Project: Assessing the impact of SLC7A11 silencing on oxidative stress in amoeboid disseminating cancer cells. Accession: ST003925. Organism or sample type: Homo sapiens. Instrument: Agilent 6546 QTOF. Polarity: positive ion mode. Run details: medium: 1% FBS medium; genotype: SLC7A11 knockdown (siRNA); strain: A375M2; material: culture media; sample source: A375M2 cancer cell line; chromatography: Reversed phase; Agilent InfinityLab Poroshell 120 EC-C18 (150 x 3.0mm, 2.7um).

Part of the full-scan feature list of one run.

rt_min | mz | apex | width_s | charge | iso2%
7.61 | 158.058 | 1.3e4 | 5 | - | -
7.61 | 113.028 | 1.2e4 | 6 | - | -
7.61 | 291.037 | 1.2e4 | 14 | - | -
7.61 | 196.915 | 1.1e4 | 28 | - | -
7.61 | 103.053 | 1.0e4 | 6 | - | -
7.61 | 105.069 | 9.6e3 | 5 | - | -
7.61 | 117.930 | 9.1e3 | 25 | - | -
7.61 | 118.064 | 8.2e3 | 5 | - | -
7.61 | 396.259 | 8.0e3 | 4 | - | -
7.61 | 311.136 | 7.9e3 | 4 | - | -
7.61 | 126.935 | 7.7e3 | 21 | - | -
7.61 | 321.109 | 6.8e3 | 10 | - | -
7.61 | 482.963 | 6.2e3 | 12 | - | -
7.61 | 105.043 | 6.0e3 | 6 | - | -
7.61 | 396.890 | 5.7e3 | 8 | - | -
7.62 | 229.153 | 3.0e4 | 11 | 1 | -
7.62 | 198.072 | 2.2e4 | 5 | - | -
7.62 | 211.106 | 1.6e4 | 10 | 1 | -
7.62 | 520.025 | 1.3e4 | 16 | 1 | -
7.62 | 127.049 | 1.2e4 | 8 | - | -
7.62 | 308.067 | 8.9e3 | 5 | - | -
7.62 | 259.051 | 5.8e3 | 12 | - | -
7.64 | 247.127 | 4.0e4 | 5 | - | -
7.64 | 360.123 | 3.6e4 | 10 | 1 | -
7.64 | 118.085 | 2.6e4 | 5 | - | -
7.64 | 144.064 | 1.8e4 | 18 | - | -
7.64 | 184.095 | 1.3e4 | 5 | - | -
7.64 | 344.070 | 1.2e4 | 11 | - | -
7.64 | 227.110 | 1.0e4 | 6 | - | -
7.64 | 182.011 | 9.2e3 | 10 | - | -
7.64 | 304.094 | 8.6e3 | 7 | - | -
7.64 | 225.121 | 7.7e3 | 6 | - | -
7.64 | 246.933 | 7.5e3 | 32 | - | -
7.64 | 243.131 | 7.4e3 | 5 | - | -
7.64 | 136.061 | 6.6e3 | 7 | - | -
7.64 | 376.891 | 6.3e3 | 31 | - | -
7.64 | 258.880 | 6.0e3 | 20 | - | -
7.64 | 326.076 | 5.7e3 | 5 | - | -
7.66 | 269.109 | 1.4e4 | 7 | - | -
7.66 | 230.101 | 1.4e4 | 4 | - | -
7.66 | 738.201 | 6.1e3 | 7 | 1 | -
7.67 | 102.925 | 2.7e4 | 27 | - | -
7.67 | 257.039 | 2.6e4 | 7 | 1 | 13
7.67 | 298.868 | 1.2e4 | 24 | - | -
7.67 | 293.042 | 1.2e4 | 26 | - | -
7.67 | 258.057 | 1.0e4 | 13 | - | -
7.67 | 374.902 | 9.5e3 | 27 | - | -
7.67 | 237.082 | 7.8e3 | 6 | - | -
7.67 | 112.049 | 7.3e3 | 7 | - | -
7.67 | 308.083 | 6.5e3 | 7 | - | -
7.67 | 140.069 | 5.7e3 | 30 | - | -
7.69 | 380.091 | 3.1e4 | 5 | 1 | 10
7.69 | 214.926 | 1.6e4 | 27 | - | -
7.69 | 367.147 | 1.5e4 | 6 | - | -
7.69 | 134.026 | 1.4e4 | 8 | - | -
7.69 | 402.073 | 1.1e4 | 4 | - | -
7.69 | 140.949 | 1.0e4 | 24 | - | -
7.69 | 282.215 | 7.4e3 | 4 | - | -
7.69 | 200.100 | 7.2e3 | 6 | - | -
7.69 | 604.788 | 5.8e3 | 30 | - | -
7.71 | 218.938 | 1.1e4 | 32 | - | -
7.71 | 251.098 | 7.2e3 | 12 | - | -
7.72 | 136.075 | 2.4e4 | 7 | - | -
7.72 | 249.132 | 8.3e3 | 7 | - | -
7.72 | 595.142 | 7.6e3 | 8 | 1 | -
7.72 | 211.142 | 7.4e3 | 8 | - | -
7.72 | 653.254 | 6.3e3 | 5 | - | -
7.72 | 325.034 | 6.1e3 | 5 | - | -
7.72 | 278.147 | 5.8e3 | 9 | - | -
7.72 | 397.466 | 5.6e3 | 5 | - | -
7.74 | 227.137 | 3.5e4 | 9 | 1 | -
7.74 | 611.114 | 3.1e4 | 6 | 1 | -
7.74 | 155.080 | 2.7e4 | 9 | 1 | -
7.74 | 837.367 | 2.3e4 | 4 | 1 | -
7.74 | 793.403 | 1.8e4 | 4 | 1 | -
7.74 | 210.139 | 1.8e4 | 8 | - | -
7.74 | 272.158 | 1.4e4 | 7 | - | -
7.74 | 787.076 | 1.2e4 | 7 | 1 | -
7.74 | 633.095 | 1.2e4 | 6 | 1 | -
7.74 | 110.095 | 1.1e4 | 7 | - | -
7.74 | 277.114 | 1.0e4 | 10 | - | -
7.74 | 252.169 | 1.0e4 | 7 | - | -
7.74 | 617.128 | 9.6e3 | 7 | 1 | -
7.74 | 154.085 | 9.2e3 | 8 | - | -
7.74 | 138.090 | 8.7e3 | 7 | - | -
7.74 | 167.116 | 8.1e3 | 12 | - | -
7.74 | 829.361 | 8.0e3 | 4 | - | -
7.74 | 207.111 | 7.9e3 | 12 | - | -
7.74 | 236.137 | 7.5e3 | 6 | - | -
7.74 | 223.067 | 7.2e3 | 6 | - | -
7.74 | 649.062 | 7.2e3 | 8 | - | -
7.74 | 749.130 | 7.1e3 | 6 | - | -
7.74 | 825.023 | 6.4e3 | 6 | - | -
7.74 | 809.055 | 6.3e3 | 8 | - | -
7.74 | 369.210 | 6.3e3 | 6 | - | -
7.74 | 379.194 | 6.2e3 | 6 | - | -
7.74 | 181.131 | 6.1e3 | 5 | - | -
7.74 | 771.107 | 6.1e3 | 5 | - | -
7.74 | 249.119 | 5.8e3 | 8 | - | -
7.76 | 411.184 | 3.3e4 | 7 | 1 | 8
7.76 | 294.104 | 3.1e4 | 14 | 1 | -
7.76 | 289.077 | 1.5e4 | 6 | - | -
7.76 | 272.122 | 1.2e4 | 12 | - | -
7.76 | 279.098 | 9.6e3 | 8 | - | -
7.76 | 807.381 | 8.9e3 | 4 | - | -
7.76 | 150.056 | 8.5e3 | 6 | - | -
7.77 | 469.005 | 9.5e3 | 26 | - | -
7.77 | 218.053 | 7.9e3 | 5 | - | -
7.77 | 315.144 | 6.2e3 | 4 | - | -
7.77 | 212.089 | 5.7e3 | 7 | - | -
7.79 | 198.072 | 1.8e4 | 6 | - | -
7.79 | 302.194 | 8.2e3 | 5 | - | -
7.79 | 252.071 | 7.4e3 | 4 | - | -
7.81 | 423.097 | 3.3e4 | 5 | 1 | -
7.81 | 384.111 | 1.7e4 | 6 | 1 | -
7.81 | 279.063 | 1.4e4 | 9 | - | -
7.81 | 313.136 | 1.4e4 | 5 | - | -
7.81 | 168.087 | 1.2e4 | 5 | - | -
7.81 | 325.068 | 1.2e4 | 6 | - | -
7.81 | 199.054 | 1.1e4 | 10 | - | -
7.81 | 766.046 | 1.0e4 | 5 | - | -
7.81 | 122.059 | 8.3e3 | 14 | - | -
7.81 | 477.107 | 7.6e3 | 5 | - | -
7.81 | 339.052 | 5.7e3 | 7 | - | -
7.82 | 169.132 | 3.8e4 | 9 | 1 | -
7.82 | 310.126 | 3.5e4 | 10 | - | -
7.82 | 495.117 | 3.0e4 | 5 | - | -
7.82 | 503.207 | 2.5e4 | 5 | 1 | -
7.82 | 122.069 | 2.1e4 | 15 | - | -
7.82 | 153.101 | 1.7e4 | 9 | - | -
7.82 | 168.064 | 8.6e3 | 16 | - | -
7.82 | 525.181 | 8.6e3 | 6 | 1 | -
7.82 | 186.074 | 8.4e3 | 9 | - | -
7.82 | 180.087 | 8.2e3 | 6 | - | -
7.82 | 630.988 | 7.4e3 | 9 | - | -
7.82 | 262.163 | 6.8e3 | 5 | - | -
7.82 | 492.973 | 6.4e3 | 9 | - | -
7.82 | 668.937 | 5.6e3 | 7 | - | -
7.82 | 125.070 | 5.6e3 | 9 | - | -
7.82 | 309.091 | 5.6e3 | 8 | - | -
7.82 | 281.105 | 5.6e3 | 5 | - | -
7.84 | 455.025 | 3.5e4 | 9 | 1 | -
7.84 | 477.006 | 1.6e4 | 9 | - | -
7.84 | 275.108 | 9.6e3 | 6 | - | -
7.84 | 652.969 | 6.4e3 | 8 | - | -
7.86 | 328.136 | 1.7e4 | 11 | - | -
7.86 | 402.073 | 1.5e4 | 8 | - | -
7.86 | 519.172 | 1.4e4 | 7 | 1 | -
7.86 | 350.118 | 1.0e4 | 10 | - | -
7.86 | 279.072 | 8.3e3 | 8 | - | -
7.86 | 439.048 | 6.9e3 | 9 | - | -
7.86 | 334.109 | 6.8e3 | 6 | - | -
7.87 | 273.057 | 3.5e4 | 8 | 1 | -
7.87 | 344.071 | 1.6e4 | 5 | - | -
7.87 | 251.076 | 1.4e4 | 6 | 1 | -
7.87 | 234.059 | 1.0e4 | 12 | - | -
7.87 | 250.036 | 8.8e3 | 12 | - | -
7.87 | 498.989 | 7.2e3 | 8 | - | -
7.87 | 471.193 | 7.0e3 | 4 | - | -
7.87 | 653.182 | 6.6e3 | 4 | - | -
7.87 | 593.241 | 5.8e3 | 5 | - | -
7.89 | 220.933 | 3.3e4 | 27 | - | -
7.89 | 429.231 | 2.8e4 | 7 | 1 | -
7.89 | 609.218 | 2.7e4 | 6 | 1 | -
7.89 | 353.141 | 2.6e4 | 9 | - | -
7.89 | 518.209 | 2.5e4 | 9 | - | -
7.89 | 117.056 | 2.4e4 | 12 | - | -
7.89 | 370.112 | 2.2e4 | 9 | 1 | -
7.89 | 131.055 | 2.1e4 | 13 | 1 | -
7.89 | 428.165 | 1.7e4 | 6 | 1 | -
7.89 | 472.139 | 1.4e4 | 6 | - | -
7.89 | 519.212 | 1.4e4 | 9 | 1 | -
7.89 | 380.997 | 1.3e4 | 11 | - | -
7.89 | 336.150 | 1.2e4 | 10 | 1 | -
7.89 | 106.064 | 1.2e4 | 12 | - | -
7.89 | 326.076 | 1.1e4 | 6 | - | -
7.89 | 466.122 | 1.1e4 | 6 | 1 | -
7.89 | 617.033 | 9.4e3 | 8 | - | -
7.89 | 547.171 | 9.3e3 | 6 | - | -
7.89 | 423.957 | 9.1e3 | 11 | - | -
7.89 | 540.191 | 9.1e3 | 9 | 1 | -
7.89 | 429.974 | 9.0e3 | 9 | - | -
7.89 | 190.016 | 7.8e3 | 11 | - | -
7.89 | 659.198 | 7.7e3 | 5 | - | -
7.89 | 631.199 | 7.5e3 | 5 | - | -
7.89 | 456.824 | 7.4e3 | 12 | - | -
7.89 | 159.026 | 7.0e3 | 7 | - | -
7.89 | 830.938 | 6.8e3 | 7 | - | -
7.89 | 599.919 | 6.8e3 | 12 | - | -
7.89 | 686.047 | 6.1e3 | 4 | - | -
7.89 | 649.898 | 6.0e3 | 6 | - | -
7.89 | 562.173 | 5.9e3 | 8 | - | -
7.89 | 264.896 | 5.6e3 | 13 | - | -
7.91 | 132.051 | 3.0e4 | 11 | - | -
7.91 | 242.915 | 2.0e4 | 11 | - | -
7.91 | 545.072 | 1.5e4 | 10 | 1 | -
7.91 | 119.079 | 1.4e4 | 12 | - | -
7.91 | 577.938 | 1.2e4 | 10 | - | -
7.91 | 120.264 | 1.1e4 | 11 | - | -
7.91 | 231.072 | 8.8e3 | 5 | - | -
